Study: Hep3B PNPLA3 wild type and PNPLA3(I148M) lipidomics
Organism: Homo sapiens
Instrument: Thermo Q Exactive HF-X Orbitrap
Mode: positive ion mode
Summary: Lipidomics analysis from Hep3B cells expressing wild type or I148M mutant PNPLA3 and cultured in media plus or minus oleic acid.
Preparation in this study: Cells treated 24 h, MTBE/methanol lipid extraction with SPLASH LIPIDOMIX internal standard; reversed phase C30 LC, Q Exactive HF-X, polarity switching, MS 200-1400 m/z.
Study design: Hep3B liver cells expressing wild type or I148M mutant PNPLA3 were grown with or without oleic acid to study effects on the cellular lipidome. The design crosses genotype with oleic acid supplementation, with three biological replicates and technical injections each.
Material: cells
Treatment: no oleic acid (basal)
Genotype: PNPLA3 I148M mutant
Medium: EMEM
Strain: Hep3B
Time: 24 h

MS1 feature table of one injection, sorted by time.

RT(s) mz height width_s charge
676 734.6677 1.9e6 6 -
676 202.1473 1.1e6 5 -
676 614.4836 1.1e6 15 -
677 1548.1007 6.7e6 8 1
677 575.5027 5.5e6 9 1
677 1603.0803 2.2e6 7 -
677 506.4933 1.8e6 4 -
677 524.5031 1.7e6 6 -
677 812.5443 1.5e6 13 -
678 214.3783 3.7e6 15 -
678 1574.1134 2.8e6 6 1
678 1503.0391 1.8e6 4 -
678 1430.0200 1.4e6 6 1
679 1567.1475 5.2e6 25 -
679 788.5167 2.0e6 6 -
680 1627.0796 6.1e6 4 1
680 758.6960 2.3e6 7 -
680 1604.0787 1.6e6 17 -
681 551.5032 4.0e6 9 1
681 1529.0591 2.5e6 7 -
681 758.9490 2.0e6 20 -
681 758.4202 1.9e6 3 -
681 1528.0505 1.4e6 11 -
681 603.2915 1.4e6 6 -
682 1619.1095 2.6e6 7 1
682 628.5684 1.4e6 6 -
682 779.5407 1.4e6 9 -
683 909.5452 5.0e6 7 1
683 766.4555 2.7e6 10 -
683 1649.0842 2.4e6 4 1
683 341.3048 2.3e6 10 -
684 1774.1238 3.0e6 5 1
684 1671.1393 2.6e6 8 1
685 1593.1614 1.1e6 7 -
686 1519.1403 3.0e6 12 -
686 1673.1484 1.2e6 5 -
687 1493.1282 1.6e6 6 -
687 736.5855 1.6e6 4 -
687 800.5438 1.0e6 9 -
688 930.6059 6.4e6 6 1
